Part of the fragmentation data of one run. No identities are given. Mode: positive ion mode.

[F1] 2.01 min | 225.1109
moz <- c(225.110, 158.994, 161.957, 105.027, 206.090, 109.098, 186.949, 214.926, 220.046, 114.962, 193.093, 184.971, 207.101)
y <- c(1000, 105, 91, 82, 75, 65, 65, 62, 62, 56, 56, 52, 52)

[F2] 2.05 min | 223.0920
moz <- c(223.089, 206.052, 213.053, 167.058, 197.006, 147.084, 179.002, 188.092, 105.064)
y <- c(1000, 93, 91, 77, 63, 60, 58, 52, 49)

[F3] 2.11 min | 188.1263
moz <- c(188.124, 142.119, 115.107, 155.033, 99.078, 171.053, 163.938, 146.973, 143.135, 181.951, 100.079, 127.035, 171.099, 162.055, 144.103, 101.002, 141.912, 163.962, 164.088, 175.106, 113.949, 144.915, 167.110)
y <- c(1000, 718, 562, 224, 127, 100, 87, 84, 77, 74, 71, 69, 69, 58, 55, 53, 53, 53, 53, 50, 45, 45, 42)

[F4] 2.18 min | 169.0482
moz <- c(169.047, 141.049, 126.027, 125.060, 157.002, 109.020, 128.060, 147.982, 110.034, 86.957, 93.032, 116.983, 133.006, 140.043)
y <- c(1000, 344, 129, 71, 68, 66, 61, 61, 59, 56, 56, 54, 54, 52)

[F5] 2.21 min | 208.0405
moz <- c(113.997, 115.000, 115.993, 175.096, 166.049, 148.104, 135.127, 127.004, 162.003, 134.030)
y <- c(1000, 171, 133, 90, 80, 50, 46, 44, 42, 40)

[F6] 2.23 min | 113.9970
moz <- c(113.997, 86.002, 100.938, 90.943, 87.003)
y <- c(1000, 215, 129, 60, 26)

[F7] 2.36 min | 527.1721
moz <- c(527.173, 465.169, 309.132, 357.188, 98.028, 172.128, 380.209, 460.111, 325.171, 280.040, 359.072, 289.119, 200.068, 205.045, 337.105, 116.069, 193.076, 297.050, 305.035, 321.117, 479.157, 111.075, 228.903, 169.026, 343.085, 469.109, 501.789, 509.109, 166.029, 309.216, 334.940, 463.187, 524.145, 243.089, 338.937, 371.106)
y <- c(1000, 180, 78, 78, 75, 75, 75, 75, 72, 70, 70, 67, 64, 64, 62, 59, 59, 59, 59, 59, 59, 56, 56, 54, 54, 54, 54, 54, 51, 51, 51, 51, 51, 48, 48, 48)

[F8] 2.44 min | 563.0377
moz <- c(293.014, 337.105, 294.013, 295.008, 295.119, 352.091, 560.233, 457.527, 179.002, 550.223, 365.139, 276.103, 289.184, 488.110, 542.727, 181.048, 254.134, 291.119, 157.008, 374.062, 378.944, 454.009, 501.124, 155.075, 217.083, 237.143, 355.117, 527.285, 542.279, 249.033, 223.090, 315.025, 330.106, 352.190, 503.164, 543.622)
y <- c(1000, 196, 171, 108, 83, 81, 74, 72, 70, 68, 63, 61, 61, 61, 61, 59, 59, 56, 54, 54, 54, 54, 52, 50, 50, 50, 50, 50, 50, 47, 45, 45, 43, 43, 43, 43)

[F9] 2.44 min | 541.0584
moz <- c(271.031, 156.006, 272.032, 461.297, 157.013, 539.281, 366.191, 487.567, 371.102, 272.815, 483.110, 363.013, 498.520, 336.072, 415.289, 499.148, 460.204, 497.184, 213.112, 269.195, 431.461, 442.121, 329.093, 330.050, 493.016, 127.113, 354.066, 468.035, 382.190, 193.176, 249.053, 297.060, 517.014, 517.180, 122.057, 269.138)
y <- c(1000, 224, 183, 148, 122, 109, 97, 94, 89, 86, 86, 81, 81, 79, 79, 76, 74, 71, 69, 69, 69, 69, 66, 66, 66, 64, 64, 64, 61, 59, 59, 59, 59, 59, 53, 53)

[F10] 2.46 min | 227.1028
moz <- c(227.102, 205.092, 186.947, 152.013, 113.068, 212.030, 166.127, 188.969, 145.013, 165.140, 137.094, 208.136, 105.031, 209.138, 209.154)
y <- c(1000, 188, 79, 61, 58, 58, 52, 46, 42, 42, 35, 35, 33, 31, 31)

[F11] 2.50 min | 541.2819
moz <- c(541.282, 497.217, 523.159, 249.107, 310.074, 500.290, 181.051, 398.978, 497.257, 489.701, 151.035, 344.062, 205.086, 408.717, 515.106, 309.096, 372.141, 294.041, 393.064, 488.014, 520.129, 539.124, 121.103, 264.123, 530.715, 539.354, 539.198, 194.127, 277.096, 298.171, 359.111, 368.204, 410.171, 522.062, 225.106, 321.127)
y <- c(1000, 325, 151, 140, 117, 117, 111, 111, 105, 100, 88, 85, 83, 83, 83, 80, 80, 77, 77, 77, 77, 77, 74, 74, 74, 74, 71, 68, 68, 68, 68, 68, 68, 68, 66, 66)

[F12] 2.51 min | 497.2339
moz <- c(497.238, 495.239, 494.223, 495.297, 416.225, 292.081, 215.062, 363.143, 339.652, 188.137, 285.109, 149.055, 184.097, 321.035, 436.184, 452.282, 297.091, 376.056, 494.308, 117.050, 163.078, 475.831, 145.056, 209.045, 256.112, 282.043, 411.264, 421.167, 239.093, 274.096, 315.103, 334.109, 347.126, 369.166, 457.101, 126.052)
y <- c(1000, 362, 123, 90, 85, 82, 77, 77, 71, 68, 68, 66, 66, 66, 66, 66, 63, 63, 63, 60, 60, 60, 58, 58, 58, 58, 58, 58, 55, 55, 55, 55, 55, 55, 55, 52)

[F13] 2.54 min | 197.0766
moz <- c(197.074, 172.976, 179.143, 174.033, 179.061, 186.054, 154.999, 159.023, 158.003, 155.973, 178.029, 140.041, 172.953, 125.959, 155.062, 184.078, 119.080, 173.984, 181.096)
y <- c(1000, 153, 110, 93, 93, 93, 83, 83, 80, 77, 77, 70, 70, 67, 67, 67, 53, 53, 53)

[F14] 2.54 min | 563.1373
moz <- c(563.138, 337.104, 365.080, 249.075, 560.194, 338.110, 184.038, 387.129, 527.174, 251.067, 307.121, 322.152, 532.216, 301.771, 343.108, 471.447, 200.069, 273.092, 415.154, 166.028, 267.184, 469.666, 519.090, 543.301, 177.016, 284.160, 355.125, 445.495, 466.106, 551.723, 505.564, 527.022, 394.142, 425.016, 445.027, 251.111)
y <- c(1000, 315, 195, 190, 157, 155, 137, 124, 122, 91, 72, 72, 68, 62, 62, 60, 58, 58, 58, 56, 52, 52, 52, 52, 50, 50, 50, 50, 50, 50, 48, 48, 46, 46, 46, 44)

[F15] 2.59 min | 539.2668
moz <- c(539.265, 337.102, 496.593, 265.066, 435.187, 283.025, 413.151, 449.156, 198.050, 298.188, 311.154, 446.675, 339.081, 445.170, 454.136, 248.145, 469.705, 524.280, 146.090, 364.185, 434.352, 476.195, 489.275, 537.242, 172.068, 347.168, 461.167, 482.148, 498.373, 500.917, 537.329, 181.042, 258.051, 342.110, 255.100, 477.059)
y <- c(1000, 282, 83, 79, 72, 70, 70, 66, 62, 60, 59, 57, 51, 51, 51, 49, 49, 49, 47, 47, 47, 47, 45, 45, 43, 43, 43, 43, 43, 43, 42, 40, 40, 40, 38, 38)

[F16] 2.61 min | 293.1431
moz <- c(293.143, 271.127, 259.086, 251.072, 189.039, 266.143, 152.059, 210.117, 170.042, 179.068, 277.092, 199.127, 264.118, 135.059, 192.040, 218.101, 241.064, 128.064, 263.176, 163.022, 221.095, 249.141, 269.127, 153.046, 249.113, 133.088, 136.083, 253.131, 260.063, 259.027, 282.120, 97.056, 166.082, 249.045)
y <- c(1000, 194, 74, 69, 63, 59, 45, 43, 41, 38, 38, 37, 35, 32, 31, 31, 31, 29, 29, 28, 28, 28, 28, 27, 27, 26, 26, 26, 26, 24, 24, 23, 23, 23)

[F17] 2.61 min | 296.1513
moz <- c(296.150, 279.137, 294.140, 287.141, 280.157, 123.091, 125.069, 264.042, 265.165, 199.016, 206.098, 209.117, 250.095, 260.081, 172.074, 177.073, 275.096, 99.052, 145.101, 163.107, 226.050, 265.075, 126.050, 258.185, 125.099, 132.073, 138.004, 145.017, 197.048, 203.048, 213.083, 235.128, 236.088, 239.084, 263.159, 278.217)
y <- c(1000, 126, 126, 110, 83, 74, 74, 74, 74, 71, 71, 71, 67, 64, 60, 60, 60, 57, 57, 57, 57, 57, 55, 55, 46, 46, 46, 46, 46, 46, 46, 44, 44, 44, 44, 44)

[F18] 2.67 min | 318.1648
moz <- c(318.165, 150.061, 177.055, 243.029, 271.159, 166.025, 188.104, 89.054, 253.007, 97.025, 151.040, 156.081, 190.120, 201.148, 269.077, 281.096, 310.141, 199.026, 265.094, 265.131, 272.864, 288.121, 295.140, 298.073, 229.149, 295.085, 114.996, 201.001, 239.131, 294.991, 291.169, 229.072, 316.168, 195.083, 225.031)
y <- c(1000, 123, 121, 87, 76, 67, 67, 62, 60, 58, 58, 58, 58, 58, 58, 58, 58, 56, 51, 51, 51, 51, 51, 49, 47, 47, 45, 45, 45, 45, 42, 40, 40, 38, 38)

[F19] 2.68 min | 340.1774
moz <- c(340.179, 338.107, 338.164, 163.069, 129.050, 144.075, 333.136, 196.096, 337.657, 210.109, 302.216, 309.004, 337.127, 141.089, 188.099, 238.083, 246.113, 193.042, 293.129, 317.135, 102.065, 154.107, 200.096, 267.129, 133.075, 178.107, 241.122, 285.157, 296.069, 315.103, 338.225, 125.056, 192.106, 336.805, 252.027, 294.142)
y <- c(1000, 71, 49, 16, 15, 13, 12, 12, 11, 10, 10, 9, 9, 8, 8, 8, 8, 7, 7, 7, 7, 7, 6, 6, 6, 6, 6, 6, 6, 6, 6, 6, 6, 6, 6, 6)

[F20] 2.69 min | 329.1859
moz <- c(89.055, 144.076, 166.088, 188.100, 177.110, 133.080, 149.052, 217.101, 265.160, 234.031, 134.088, 210.112, 221.139, 159.036, 178.130, 217.066, 263.142, 115.089, 250.231, 240.128, 257.149, 266.110, 291.037, 139.005, 227.060, 295.109, 193.129, 268.145, 305.152, 309.109, 327.212, 132.931, 258.186, 309.082, 310.202, 253.112)
y <- c(1000, 875, 772, 708, 675, 603, 208, 197, 142, 133, 128, 122, 108, 100, 100, 97, 94, 92, 92, 89, 89, 89, 89, 81, 78, 75, 72, 72, 72, 72, 72, 69, 69, 69, 69, 67)

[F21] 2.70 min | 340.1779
moz <- c(340.178, 338.106, 338.169, 189.109, 295.060, 247.260, 208.058, 297.098, 243.024, 323.192, 329.696, 166.125, 321.164, 178.085, 123.040, 266.034, 280.025, 183.054, 195.046, 315.149, 337.176, 338.673, 119.080, 227.014, 243.154, 289.146, 192.107, 116.067, 128.105, 240.084, 268.067, 268.159, 163.072, 181.097, 324.208, 337.666)
y <- c(1000, 193, 28, 21, 21, 20, 19, 18, 18, 17, 17, 17, 17, 16, 16, 16, 16, 15, 15, 15, 15, 15, 14, 14, 14, 14, 14, 13, 13, 13, 13, 13, 13, 13, 13, 13)

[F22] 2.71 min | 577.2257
moz <- c(577.230, 267.151, 337.105, 365.139, 167.071, 338.110, 200.970, 336.144, 575.171, 234.110, 267.188, 549.170, 507.089, 155.064, 411.266, 366.140, 499.995, 255.051, 270.124, 330.146, 355.159, 468.148, 151.037, 346.098, 393.043, 513.554, 521.139, 544.150, 575.212, 337.163, 477.156, 126.087, 163.040, 265.122, 317.071, 529.656)
y <- c(1000, 336, 177, 73, 70, 70, 63, 57, 57, 54, 53, 47, 45, 44, 44, 42, 42, 41, 41, 39, 39, 39, 38, 38, 38, 38, 38, 38, 38, 36, 36, 35, 35, 35, 35, 35)

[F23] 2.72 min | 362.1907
moz <- c(362.191, 360.184, 359.682, 133.080, 144.075, 163.073, 177.107, 343.130, 166.084, 89.057, 360.684, 227.056, 359.174, 80.048, 118.949, 141.088, 91.057, 233.053, 248.171, 270.074, 105.030, 354.926, 210.070, 336.963)
y <- c(1000, 23, 14, 11, 11, 9, 9, 9, 8, 8, 8, 7, 7, 6, 6, 6, 5, 5, 5, 5, 5, 5, 5, 5)

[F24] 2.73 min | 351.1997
moz <- c(166.086, 144.074, 89.055, 133.084, 177.107, 188.099, 221.130, 210.118, 203.070, 310.092, 90.058, 199.127, 102.064, 173.054, 157.074, 232.127, 159.187, 273.079, 165.064, 193.065, 339.110, 349.160, 283.084, 289.111)
y <- c(1000, 809, 799, 661, 636, 281, 225, 191, 151, 151, 127, 123, 117, 114, 108, 102, 96, 89, 86, 86, 86, 86, 83, 80)

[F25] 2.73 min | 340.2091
moz <- c(133.082, 89.056, 338.105, 177.111, 102.064, 155.095, 124.077, 168.099, 80.049, 146.092, 163.073, 338.156, 201.126, 84.077, 321.234, 111.069, 178.115, 125.078, 321.170, 131.068, 295.074, 244.137, 107.067, 134.088, 265.163, 310.231, 319.089, 126.087, 299.135, 115.090, 143.109, 265.140)
y <- c(1000, 672, 538, 474, 323, 177, 167, 125, 124, 103, 91, 85, 83, 81, 75, 73, 72, 70, 64, 60, 55, 54, 51, 51, 51, 51, 51, 49, 49, 40, 40, 40)

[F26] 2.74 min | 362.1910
moz <- c(362.191, 360.124, 321.048, 359.679, 218.079, 133.081, 250.113, 273.129, 287.164, 176.072, 345.177, 245.068, 344.226, 106.033, 302.080, 193.137, 342.185, 360.297, 148.077, 243.100, 340.198, 360.239, 169.083, 250.139, 319.137, 201.072, 360.191, 144.071, 139.050, 160.993, 177.108, 335.135, 359.070)
y <- c(1000, 25, 24, 20, 19, 18, 17, 16, 16, 15, 14, 14, 13, 13, 13, 12, 12, 12, 12, 12, 12, 12, 11, 11, 11, 10, 10, 10, 9, 9, 9, 9, 9)

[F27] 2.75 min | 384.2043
moz <- c(384.204, 382.198, 381.695, 89.056, 144.074, 177.109, 373.207, 166.087, 210.109, 167.901, 211.118)
y <- c(1000, 39, 39, 28, 19, 17, 17, 14, 9, 6, 6)

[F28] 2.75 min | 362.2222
moz <- c(133.083, 89.055, 155.097, 102.063, 177.110, 199.123, 124.078, 87.038, 111.072, 163.073, 80.051, 146.086, 134.085, 360.181, 309.184, 125.077, 221.139, 164.103, 178.112, 178.083, 344.227, 121.105)
y <- c(1000, 968, 405, 391, 294, 204, 197, 89, 69, 69, 62, 62, 61, 61, 54, 50, 50, 49, 49, 42, 41, 40)

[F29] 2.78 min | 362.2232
moz <- c(89.055, 133.081, 102.063, 177.107, 155.098, 221.138, 167.068, 168.104, 200.127, 275.124, 190.120, 146.093, 172.035, 116.065, 183.212, 327.170, 163.053, 163.076, 181.048, 263.075, 286.154, 321.129, 335.217, 146.056, 164.101, 297.110, 320.193, 325.044, 329.149, 89.023, 360.197, 88.041, 310.946, 345.198, 311.194, 178.083)
y <- c(1000, 952, 655, 373, 349, 321, 234, 167, 144, 144, 129, 120, 120, 115, 115, 115, 110, 100, 100, 100, 100, 100, 100, 96, 96, 96, 96, 96, 96, 91, 91, 86, 86, 86, 81, 77)

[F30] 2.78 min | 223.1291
moz <- c(223.128, 215.024, 165.080, 171.077, 105.027, 212.069, 133.099, 134.096, 111.079, 200.971, 203.085, 180.953, 167.105, 196.102, 206.125, 195.065, 160.988, 176.065, 162.094, 162.969)
y <- c(1000, 192, 122, 116, 91, 91, 85, 85, 79, 79, 79, 76, 73, 70, 67, 64, 61, 61, 58, 55)

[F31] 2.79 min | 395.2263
moz <- c(89.055, 166.087, 177.109, 133.082, 144.075, 188.102, 254.140, 263.079, 272.122, 221.134, 211.091, 155.101, 175.095, 146.095, 210.110, 393.242, 232.134, 373.228, 265.165, 134.087, 375.193, 91.065, 384.738, 81.017, 337.100, 245.074, 232.114, 124.075)
y <- c(1000, 930, 904, 782, 618, 473, 163, 154, 152, 122, 119, 113, 104, 93, 93, 93, 90, 88, 82, 76, 69, 66, 61, 58, 58, 57, 55, 54)

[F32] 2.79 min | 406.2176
moz <- c(406.218, 403.709, 166.089, 232.130, 404.211, 144.076, 395.226, 89.055, 272.145, 133.080, 188.097, 177.107, 211.100, 254.130, 197.094, 254.144, 149.140, 325.112, 403.205, 203.058, 210.107, 287.124, 307.081, 337.669, 167.065, 205.033, 395.721, 145.061, 396.430)
y <- c(1000, 66, 37, 30, 28, 23, 23, 21, 20, 20, 18, 17, 10, 10, 10, 10, 9, 9, 8, 8, 8, 7, 7, 7, 7, 7, 7, 7, 7)

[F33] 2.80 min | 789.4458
moz <- c(789.447, 785.503, 786.501, 211.090, 87.040, 746.383, 639.378, 599.259, 781.006, 598.135, 786.823, 692.523, 787.538, 177.097, 464.657, 613.256, 445.177, 697.955, 499.285, 265.157, 651.239, 786.408, 603.210, 646.103, 779.940, 275.102, 597.116, 600.280, 175.093, 245.069, 275.177, 289.181, 299.181, 344.141, 598.327, 629.073)
y <- c(1000, 44, 44, 25, 21, 19, 17, 17, 17, 15, 15, 15, 15, 14, 14, 14, 13, 13, 13, 12, 12, 12, 12, 12, 12, 11, 11, 11, 11, 11, 11, 11, 11, 11, 11, 11)

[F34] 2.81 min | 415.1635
moz <- c(415.165, 245.069, 263.081, 413.206, 227.058, 166.084, 133.083, 177.111, 188.102, 210.109, 144.072, 305.170, 232.130, 87.036, 211.095, 247.070, 221.133, 310.167, 146.109, 195.107, 264.084, 354.069, 225.109, 257.145, 370.121, 390.116, 404.153, 121.096, 287.078, 409.035, 413.291, 131.068, 233.089, 401.158, 134.057, 224.136)
y <- c(1000, 743, 490, 331, 186, 151, 148, 130, 96, 90, 77, 72, 68, 62, 61, 61, 55, 55, 50, 50, 50, 50, 46, 46, 46, 46, 46, 43, 43, 43, 43, 41, 41, 41, 38, 38)

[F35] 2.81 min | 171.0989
moz <- c(125.091, 97.097, 83.080, 107.080, 81.065, 171.102, 126.096, 83.044, 79.049, 101.062, 124.911, 152.992, 153.086, 162.003, 132.001, 153.123)
y <- c(1000, 801, 408, 361, 223, 204, 170, 110, 79, 68, 63, 60, 58, 55, 52, 47)

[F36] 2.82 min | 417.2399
moz <- c(166.088, 89.055, 188.103, 133.083, 144.073, 415.159, 177.112, 417.242, 221.137, 263.077, 155.097, 232.130, 401.161, 210.115, 373.153, 175.092, 283.176, 199.125, 254.140, 102.065, 211.112, 243.159, 391.197, 406.754, 217.105, 245.067, 309.182, 80.050, 344.141, 390.170, 309.218, 265.162, 153.076)
y <- c(1000, 985, 760, 642, 599, 464, 429, 342, 323, 285, 202, 194, 179, 166, 150, 120, 105, 98, 98, 96, 87, 81, 81, 81, 76, 76, 76, 74, 70, 70, 68, 67, 65)

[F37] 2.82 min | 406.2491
moz <- c(133.082, 89.054, 155.096, 124.078, 177.110, 80.050, 146.093, 199.125, 164.104, 102.059, 168.105, 221.133, 243.146, 87.038, 101.020, 227.107, 90.060, 134.082, 266.164, 390.226, 404.124, 276.196, 403.708, 404.194, 180.123, 362.227, 96.085, 242.101, 265.168, 232.128, 231.076, 355.680)
y <- c(1000, 798, 480, 413, 363, 314, 248, 161, 127, 94, 88, 80, 78, 75, 62, 62, 61, 58, 58, 58, 58, 56, 56, 56, 53, 53, 50, 48, 48, 47, 42, 41)

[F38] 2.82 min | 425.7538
moz <- c(417.242, 166.086, 133.084, 144.076, 210.118, 424.198, 232.127, 276.156, 423.254, 177.109, 89.055, 127.111, 201.119, 268.082, 423.096, 205.074, 356.135, 294.078, 180.100, 254.132, 424.237, 363.112, 232.075, 365.091, 395.732, 319.102, 155.100, 305.190)
y <- c(1000, 926, 861, 754, 435, 426, 410, 369, 361, 336, 311, 303, 303, 303, 303, 295, 295, 287, 270, 262, 254, 246, 238, 238, 238, 230, 221, 221)

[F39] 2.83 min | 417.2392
moz <- c(89.056, 166.089, 144.075, 232.125, 188.100, 210.114, 133.078, 415.168, 406.251, 417.237, 267.089, 177.110, 254.139, 383.095, 205.074, 167.095, 215.019, 328.030, 90.059, 221.141, 319.106, 359.142, 222.126, 186.118, 155.097, 180.134, 393.191, 176.064, 188.076, 243.155, 315.987, 395.155, 263.077)
y <- c(1000, 501, 407, 381, 334, 313, 294, 224, 165, 146, 127, 115, 101, 99, 96, 87, 87, 87, 85, 80, 80, 78, 75, 73, 66, 66, 66, 64, 64, 64, 64, 64, 61)

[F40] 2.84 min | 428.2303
moz <- c(428.230, 133.083, 89.054, 417.247, 166.086, 426.247, 155.095, 425.729, 87.039, 177.112, 426.219, 210.124, 328.121, 245.121, 277.163, 267.160, 168.068, 370.095, 102.064, 144.072, 271.132, 135.095, 348.096, 205.083, 233.072, 300.094, 232.036, 311.119, 371.039, 391.129, 289.180)
y <- c(1000, 160, 128, 74, 69, 67, 61, 60, 58, 51, 48, 39, 34, 29, 27, 26, 25, 25, 24, 24, 24, 23, 23, 22, 22, 22, 21, 21, 21, 21, 21)

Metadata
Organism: Homo sapiens
Instrument: maXis
Sample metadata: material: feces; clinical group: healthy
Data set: DrugMetabolism
